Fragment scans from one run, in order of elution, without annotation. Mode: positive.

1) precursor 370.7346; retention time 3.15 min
89.0611 | 100; 103.0773 | 22; 107.0666 | 15; 117.0905 | 16; 119.0750 | 21;
131.0705 | 13; 133.0869 | 50; 147.0660 | 13; 147.1106 | 22; 173.0751 | 16;
177.1185 | 30; 178.1154 | 14; 191.0897 | 21; 192.1444 | 16; 195.1193 | 19;
219.1386 | 16; 221.1472 | 16; 236.1188 | 15; 239.1480 | 17; 265.1589 | 18;
283.1721 | 19; 284.1884 | 12; 301.1556 | 15; 310.0990 | 15; 311.1685 | 15;
348.2002 | 14; 369.1812 | 32; 369.2157 | 14

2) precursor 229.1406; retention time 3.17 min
85.1003 | 17; 123.1164 | 16; 141.0519 | 18; 173.1631 | 14; 182.1235 | 7;
186.1493 | 8; 187.1738 | 9; 210.1664 | 12; 210.1914 | 8; 211.0947 | 14;
229.1420 | 100

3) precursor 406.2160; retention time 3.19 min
87.0459 | 19; 89.0605 | 20; 111.0675 | 16; 131.0563 | 11; 133.0865 | 12;
177.1098 | 9; 178.1108 | 11; 181.1183 | 15; 203.0839 | 14; 221.1304 | 13;
223.0455 | 13; 224.1434 | 11; 230.1330 | 13; 251.1482 | 12; 283.1843 | 14;
299.1859 | 12; 303.1469 | 10; 309.1879 | 12; 345.1934 | 15; 347.0683 | 11;
355.1968 | 18; 360.1826 | 17; 362.1821 | 9; 385.1793 | 12; 386.1264 | 12;
389.1888 | 10; 403.2961 | 10; 406.2182 | 100

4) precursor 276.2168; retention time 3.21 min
151.0645 | 31; 155.1084 | 22; 163.1124 | 16; 182.1128 | 22; 229.9891 | 21;
239.0830 | 13; 276.2137 | 100

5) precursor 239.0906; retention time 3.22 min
97.0962 | 10; 125.1331 | 17; 141.0902 | 17; 179.0997 | 16; 230.2116 | 4;
239.0880 | 100

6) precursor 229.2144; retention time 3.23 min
96.0933 | 23; 103.0756 | 75; 131.9984 | 83; 144.1463 | 70; 166.0808 | 27;
169.1227 | 68; 171.0699 | 66; 184.1648 | 100; 191.1723 | 62; 192.1851 | 47

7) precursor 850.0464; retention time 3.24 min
177.0516 | 4; 183.0776 | 6; 189.1286 | 5; 193.1189 | 5; 264.1684 | 7;
273.1449 | 4; 315.1933 | 6; 319.9290 | 9; 325.2103 | 6; 326.1881 | 4;
327.1570 | 5; 336.1821 | 5; 340.0225 | 8; 348.9658 | 4; 359.2322 | 4;
471.9568 | 5; 482.0254 | 5; 501.9581 | 4; 543.9556 | 14; 544.1983 | 5;
581.9902 | 6; 655.9534 | 6; 675.9803 | 9; 807.9990 | 100; 808.9954 | 13;
847.4589 | 11; 848.4492 | 6; 850.0495 | 40

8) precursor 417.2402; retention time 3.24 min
89.0583 | 78; 90.0630 | 24; 133.0881 | 100; 134.0941 | 16; 166.0887 | 13;
167.0695 | 10; 177.1125 | 49; 206.9916 | 11; 209.1362 | 14; 214.1372 | 10;
217.0966 | 10; 219.1037 | 16; 219.1326 | 11; 221.1395 | 11; 230.1538 | 13;
243.1573 | 15; 251.1655 | 13; 259.1152 | 11; 259.1576 | 16; 261.1542 | 15;
263.1923 | 12; 283.1717 | 14; 307.1843 | 12; 319.1345 | 13; 396.2087 | 11;
401.1740 | 11; 415.1926 | 17; 415.2711 | 10

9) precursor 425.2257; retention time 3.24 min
89.0582 | 51; 119.0628 | 17; 133.0858 | 100; 157.0990 | 13; 166.0914 | 20;
174.0659 | 27; 175.1004 | 14; 177.1105 | 77; 178.1132 | 12; 185.1101 | 16;
217.0979 | 17; 222.1431 | 21; 240.1538 | 14; 241.1122 | 25; 251.0695 | 15;
254.1399 | 15; 277.0994 | 24; 283.1712 | 14; 296.1812 | 13; 315.0754 | 20;
321.1288 | 16; 321.1856 | 20; 341.2323 | 15; 360.1906 | 16; 372.1559 | 18;
393.2132 | 13; 408.2044 | 21; 415.2390 | 13

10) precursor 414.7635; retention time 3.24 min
89.0567 | 42; 103.0355 | 16; 104.0854 | 12; 133.0866 | 100; 134.0877 | 15;
163.0953 | 21; 177.1095 | 29; 179.1048 | 16; 195.1113 | 10; 199.1302 | 11;
209.1348 | 11; 209.1906 | 13; 221.1331 | 23; 233.0751 | 16; 235.1392 | 13;
239.1514 | 19; 241.0672 | 11; 265.1486 | 10; 281.1330 | 13; 297.1537 | 10;
353.2166 | 11; 374.2215 | 11; 379.2142 | 10; 391.1945 | 12; 397.2176 | 10;
406.2448 | 11; 412.2281 | 14; 413.2605 | 17

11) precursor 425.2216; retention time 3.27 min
103.0347 | 29; 103.0733 | 23; 123.0415 | 14; 133.0866 | 100; 139.0337 | 27;
147.0677 | 31; 152.0693 | 15; 157.1168 | 17; 175.0924 | 32; 177.1131 | 76;
180.0739 | 21; 185.0789 | 29; 189.1150 | 32; 199.0967 | 11; 265.1641 | 34;
267.1184 | 17; 275.1105 | 28; 303.1532 | 23; 322.1707 | 11; 323.2530 | 14;
351.1819 | 16; 363.1631 | 14; 379.2314 | 12; 381.0585 | 17; 391.1796 | 22;
391.2481 | 19; 423.2398 | 40; 425.2164 | 23

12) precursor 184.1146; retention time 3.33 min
97.9901 | 17; 109.0987 | 13; 126.1358 | 13; 159.9625 | 6; 160.9919 | 15;
163.1108 | 14; 165.0575 | 18; 177.9772 | 9; 178.9974 | 16; 179.9804 | 13;
184.1148 | 100

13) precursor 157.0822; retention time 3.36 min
139.0764 | 12; 154.9731 | 15; 157.0821 | 100

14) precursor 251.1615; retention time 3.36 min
113.0589 | 10; 151.0913 | 15; 165.1288 | 14; 175.1003 | 11; 217.1904 | 8;
232.0795 | 10; 233.1471 | 10; 233.1840 | 3; 251.1611 | 100

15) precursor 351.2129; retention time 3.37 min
131.0641 | 3; 235.0869 | 8; 237.0588 | 2; 255.1877 | 6; 275.9998 | 3;
276.1102 | 4; 285.1725 | 7; 291.1525 | 4; 292.1998 | 7; 293.1827 | 5;
303.1798 | 5; 306.2109 | 6; 309.1322 | 5; 312.1806 | 5; 317.1873 | 5;
321.0851 | 7; 328.1714 | 5; 331.1714 | 5; 333.1986 | 14; 334.2021 | 6;
338.9743 | 8; 347.1894 | 5; 349.2010 | 7; 351.2127 | 100

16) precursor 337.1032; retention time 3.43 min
161.0876 | 16; 247.1226 | 8; 249.1044 | 11; 261.1461 | 10; 279.1248 | 9;
283.8986 | 10; 285.0938 | 8; 292.0711 | 8; 314.1403 | 12; 319.1833 | 13;
331.2289 | 11; 335.1453 | 6; 335.1807 | 60; 337.1078 | 100

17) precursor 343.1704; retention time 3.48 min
101.0619 | 12; 158.9981 | 6; 177.1184 | 8; 181.0484 | 13; 205.1197 | 12;
221.1225 | 5; 235.1298 | 6; 240.9859 | 11; 245.1110 | 9; 252.9879 | 7;
288.1185 | 8; 297.1518 | 4; 307.1525 | 11; 307.2665 | 9; 323.1528 | 9;
325.0902 | 3; 325.2335 | 9; 343.1710 | 100

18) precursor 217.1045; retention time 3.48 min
165.0172 | 12; 199.1019 | 18; 201.1514 | 23; 217.1072 | 100

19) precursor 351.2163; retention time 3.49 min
93.0671 | 48; 209.1241 | 41; 235.1171 | 27; 239.1476 | 38; 257.1533 | 27;
267.0193 | 34; 281.0297 | 36; 300.1988 | 17; 309.1457 | 28; 319.1808 | 36;
323.1508 | 29; 325.2090 | 54; 327.1613 | 46; 328.1766 | 38; 333.1685 | 63;
349.1898 | 100; 349.2722 | 50

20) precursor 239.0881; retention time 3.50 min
99.9861 | 28; 114.0592 | 35; 120.9132 | 8; 139.1430 | 30; 161.1449 | 5;
205.1172 | 11; 221.2248 | 18; 239.0911 | 100

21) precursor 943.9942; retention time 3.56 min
95.0468 | 11; 107.0907 | 9; 148.0741 | 9; 169.0860 | 10; 217.1292 | 12;
289.1745 | 8; 292.0904 | 9; 299.1003 | 10; 308.1864 | 10; 353.2140 | 9;
362.7888 | 10; 367.2220 | 10; 387.1900 | 8; 406.0772 | 8; 413.2180 | 8;
477.1983 | 11; 545.9442 | 10; 555.1765 | 10; 601.3619 | 10; 602.2028 | 8;
605.3591 | 11; 629.1592 | 13; 629.3855 | 9; 639.1837 | 10; 665.4087 | 8;
851.2831 | 8; 893.1723 | 8; 943.9908 | 100

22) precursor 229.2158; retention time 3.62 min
85.0997 | 18; 121.1035 | 3; 129.0930 | 18; 135.1157 | 12; 149.0632 | 5;
149.1264 | 14; 153.0816 | 9; 167.1706 | 10; 175.1487 | 18; 183.0620 | 16;
193.1632 | 10; 194.1234 | 7; 210.1534 | 14; 211.0949 | 7; 213.1151 | 3;
219.0902 | 12; 229.2181 | 100

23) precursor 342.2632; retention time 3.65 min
102.0614 | 9; 105.0138 | 7; 105.0329 | 4; 123.1172 | 9; 133.0588 | 9;
211.2050 | 8; 266.1081 | 6; 276.8957 | 7; 291.0994 | 3; 291.2236 | 2;
305.1701 | 7; 308.1950 | 5; 313.1370 | 6; 342.2628 | 100

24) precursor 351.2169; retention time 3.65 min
96.0859 | 37; 99.0802 | 47; 155.1056 | 47; 157.0824 | 28; 161.0913 | 34;
167.0665 | 26; 201.1461 | 41; 207.1154 | 28; 232.0973 | 33; 246.2263 | 36;
252.1606 | 10; 268.0469 | 23; 285.1820 | 25; 291.2007 | 25; 306.1645 | 33;
308.8983 | 39; 327.1622 | 24; 328.1542 | 44; 330.2184 | 15; 333.1278 | 34;
333.2329 | 7; 335.2130 | 20; 349.1992 | 100

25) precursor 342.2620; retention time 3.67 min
102.0635 | 16; 203.1306 | 9; 229.1018 | 14; 295.2080 | 14; 298.1972 | 7;
342.2667 | 100

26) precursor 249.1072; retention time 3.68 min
174.9672 | 100; 231.1702 | 97; 243.9760 | 64

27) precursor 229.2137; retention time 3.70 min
89.0543 | 23; 93.0642 | 19; 101.0533 | 20; 119.9437 | 9; 135.1146 | 25;
138.1209 | 22; 159.1324 | 20; 193.1832 | 7; 211.1247 | 5; 224.0471 | 29;
229.2121 | 100

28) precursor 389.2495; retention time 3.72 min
120.0883 | 14; 149.0286 | 12; 175.1119 | 9; 203.0701 | 6; 209.0611 | 9;
222.1101 | 3; 241.1085 | 8; 245.1495 | 7; 259.0629 | 10; 259.1464 | 8;
276.1478 | 7; 287.0661 | 9; 315.1584 | 9; 324.0842 | 12; 327.1855 | 11;
329.1317 | 8; 331.1253 | 4; 335.2242 | 9; 352.1241 | 6; 354.0959 | 5;
370.1536 | 7; 387.1482 | 3; 387.1852 | 5; 389.2493 | 100

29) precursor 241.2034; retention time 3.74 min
123.1173 | 45; 124.1213 | 23; 145.1227 | 29; 157.1509 | 6; 167.1424 | 28;
171.0246 | 32; 201.1988 | 10; 205.2038 | 29; 209.1548 | 20; 223.1711 | 25;
223.2061 | 33; 241.2057 | 100

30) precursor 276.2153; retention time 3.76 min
82.0770 | 7; 87.0461 | 8; 137.0624 | 6; 166.0840 | 13; 175.1062 | 6;
229.9974 | 6; 246.1083 | 3; 255.1630 | 5; 276.2162 | 100

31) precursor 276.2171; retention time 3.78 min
87.0438 | 24; 91.0535 | 5; 107.0819 | 3; 118.0475 | 5; 166.0824 | 5;
175.0062 | 7; 183.0952 | 9; 214.1771 | 7; 219.8678 | 4; 229.9976 | 10;
232.0562 | 9; 274.2632 | 4; 276.2148 | 100

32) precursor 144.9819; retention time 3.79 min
84.0802 | 13; 103.9545 | 44; 104.0051 | 8; 121.9671 | 69; 144.9850 | 100

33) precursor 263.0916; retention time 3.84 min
123.0396 | 7; 152.0774 | 13; 165.1606 | 12; 205.0459 | 21; 235.0981 | 9;
260.0866 | 8; 261.1308 | 8; 263.0940 | 100

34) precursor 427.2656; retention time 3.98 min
109.0960 | 15; 158.1024 | 13; 179.0944 | 5; 182.0793 | 10; 199.0958 | 8;
207.0778 | 8; 217.1343 | 3; 251.1578 | 9; 268.1243 | 12; 281.1422 | 10;
299.1328 | 13; 309.8870 | 2; 342.1989 | 8; 367.1600 | 8; 370.4055 | 3;
387.1865 | 6; 391.3023 | 5; 393.2726 | 9; 409.1514 | 10; 425.1585 | 9;
425.1906 | 20; 425.2826 | 6; 427.2643 | 100

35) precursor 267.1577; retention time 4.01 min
123.0478 | 16; 125.1378 | 70; 135.0814 | 81; 143.1018 | 80; 151.1054 | 99;
167.1097 | 100; 175.0941 | 100; 191.1842 | 94; 216.0614 | 83; 227.1918 | 83;
245.1021 | 39; 251.1601 | 36

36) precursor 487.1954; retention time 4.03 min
125.0871 | 14; 133.0879 | 11; 138.0627 | 13; 162.0642 | 9; 173.1312 | 11;
177.0459 | 13; 185.0887 | 15; 189.0413 | 10; 245.0685 | 20; 251.1237 | 13;
261.1063 | 79; 263.1668 | 13; 281.0930 | 9; 307.0964 | 9; 311.1795 | 15;
325.1416 | 100; 326.1457 | 26; 327.1375 | 9; 334.0941 | 13; 343.0405 | 11;
354.2186 | 9; 397.2457 | 13; 416.9976 | 9; 425.2161 | 11; 453.1994 | 11;
453.2440 | 10; 467.2586 | 13; 485.2300 | 11

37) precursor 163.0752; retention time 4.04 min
105.0312 | 14; 146.0969 | 11; 163.0732 | 100

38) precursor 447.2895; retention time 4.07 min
133.0865 | 56; 143.0703 | 36; 173.0842 | 34; 179.1177 | 34; 193.0486 | 100;
196.1066 | 57; 199.1300 | 45; 207.0495 | 34; 209.1551 | 56; 216.1354 | 47;
227.1181 | 43; 233.1073 | 33; 245.1027 | 32; 249.1251 | 24; 266.1760 | 39;
283.1736 | 36; 295.1171 | 27; 305.1006 | 45; 310.1221 | 22; 314.1053 | 34;
333.1523 | 24; 353.2170 | 36; 366.2708 | 41; 385.0810 | 33; 393.2647 | 64;
427.2311 | 28; 445.1514 | 29; 445.1939 | 25

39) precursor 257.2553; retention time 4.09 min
83.0828 | 26; 85.0979 | 31; 96.0837 | 21; 103.0756 | 21; 116.1155 | 32;
121.0961 | 23; 125.0542 | 36; 160.9367 | 25; 163.0699 | 65; 177.1627 | 20;
181.0472 | 28; 181.1553 | 9; 184.1771 | 17; 185.1611 | 29; 195.1409 | 19;
207.0934 | 17; 212.2032 | 100; 213.2039 | 24; 215.1925 | 30; 223.1727 | 24;
233.1943 | 17; 255.2215 | 6

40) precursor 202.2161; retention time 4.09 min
183.1400 | 8; 202.2178 | 100

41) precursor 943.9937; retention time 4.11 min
139.0811 | 13; 143.0640 | 15; 179.0705 | 13; 185.0962 | 21; 189.1311 | 17;
195.0969 | 12; 203.1457 | 14; 209.1415 | 10; 271.1835 | 11; 287.1631 | 9;
327.1159 | 13; 327.1436 | 13; 329.2029 | 10; 347.1212 | 10; 430.2838 | 12;
441.2711 | 12; 491.2567 | 12; 503.1814 | 9; 541.3168 | 10; 569.3608 | 9;
609.3409 | 9; 669.4001 | 10; 673.3627 | 11; 760.4356 | 10; 862.4604 | 11;
927.3312 | 12; 930.3514 | 12; 943.9916 | 100

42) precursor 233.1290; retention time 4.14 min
105.0284 | 3; 109.0995 | 9; 203.0942 | 5; 217.1431 | 9; 233.1309 | 100

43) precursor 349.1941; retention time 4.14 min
99.0813 | 59; 101.0903 | 72; 133.0760 | 78; 159.1549 | 70; 161.1312 | 50;
165.0856 | 100; 173.1083 | 49; 187.0908 | 83; 190.1160 | 57; 190.1472 | 72;
193.0910 | 84; 198.0195 | 47; 207.1492 | 34; 214.0385 | 14; 221.1563 | 48;
233.1165 | 26; 236.0938 | 49; 249.1481 | 41; 263.2746 | 44; 267.1104 | 58;
277.2083 | 60; 288.2446 | 48; 295.2308 | 92; 325.1329 | 72; 325.1812 | 41;
326.1144 | 25; 333.1865 | 42; 335.2696 | 77

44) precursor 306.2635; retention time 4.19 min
86.0631 | 22; 162.1167 | 20; 166.0918 | 8; 169.1127 | 19; 171.1052 | 22;
189.1565 | 12; 258.2473 | 29; 285.0722 | 14; 304.1162 | 9; 306.2664 | 100

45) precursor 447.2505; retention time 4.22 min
103.0389 | 15; 149.0247 | 9; 167.1088 | 23; 177.1107 | 12; 187.1422 | 15;
188.1231 | 13; 193.0462 | 16; 283.1780 | 13; 337.1054 | 6; 353.0245 | 13;
378.2027 | 13; 389.1417 | 7; 410.0367 | 10; 412.2280 | 10; 420.1107 | 9;
427.1718 | 10; 429.1156 | 15; 429.1577 | 8; 431.2184 | 9; 431.2805 | 18;
445.2074 | 12; 445.2419 | 10; 445.2691 | 20; 445.3398 | 16; 447.2538 | 100

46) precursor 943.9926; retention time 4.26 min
109.0993 | 11; 167.0735 | 13; 187.1122 | 9; 193.1223 | 14; 209.0838 | 11;
219.1207 | 13; 220.1485 | 13; 225.1289 | 13; 229.1442 | 19; 230.1354 | 12;
235.1504 | 12; 241.1210 | 12; 251.1768 | 12; 253.1709 | 9; 255.0680 | 10;
255.1360 | 10; 287.1681 | 16; 320.2030 | 14; 335.1975 | 16; 371.0217 | 13;
483.2660 | 9; 489.1573 | 9; 501.2878 | 19; 539.3697 | 9; 546.1915 | 9;
705.2730 | 9; 839.2661 | 10; 943.9982 | 100

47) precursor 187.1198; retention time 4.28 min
97.1007 | 10; 142.0312 | 7; 163.1123 | 14; 168.1523 | 13; 181.9503 | 9;
187.1236 | 100

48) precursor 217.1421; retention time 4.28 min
97.1036 | 18; 107.0842 | 5; 126.1009 | 18; 153.0887 | 15; 171.1012 | 14;
184.0757 | 14; 197.1516 | 13; 211.9908 | 13; 217.1404 | 100

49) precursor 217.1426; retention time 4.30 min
95.0840 | 14; 117.0654 | 6; 125.0934 | 21; 171.1350 | 8; 217.1410 | 100

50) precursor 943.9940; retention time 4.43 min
131.0865 | 10; 134.0882 | 11; 147.0764 | 10; 159.0888 | 11; 159.1124 | 10;
171.1152 | 11; 182.0964 | 10; 184.0670 | 11; 191.1430 | 13; 195.1059 | 10;
232.1035 | 10; 265.0947 | 11; 271.1046 | 11; 271.1685 | 13; 283.0865 | 12;
301.1474 | 13; 311.1320 | 13; 399.1339 | 11; 411.2746 | 11; 421.2921 | 11;
432.7770 | 12; 487.2955 | 10; 495.2961 | 15; 594.2382 | 11; 609.3375 | 10;
614.3305 | 11; 941.4958 | 10; 943.9899 | 100

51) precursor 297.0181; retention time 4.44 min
81.0641 | 49; 97.0986 | 35; 98.1042 | 33; 123.0852 | 41; 125.1306 | 42;
163.0625 | 52; 163.1484 | 39; 181.1221 | 29; 190.1075 | 31; 195.1713 | 47;
198.0761 | 20; 219.2062 | 29; 237.0632 | 19; 237.1536 | 27; 237.2222 | 24;
239.2373 | 100; 250.0437 | 24; 252.1165 | 32; 257.2571 | 78; 261.1165 | 27;
273.1354 | 32; 275.2500 | 23; 279.1937 | 54; 295.1529 | 16

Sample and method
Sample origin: Homo sapiens
Instrument: maXis
Preparation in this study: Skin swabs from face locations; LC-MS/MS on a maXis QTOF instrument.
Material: facial skin swab
Treatment: Colgate facial cleanser
Time: day 14, 84 hours after use
Dataset: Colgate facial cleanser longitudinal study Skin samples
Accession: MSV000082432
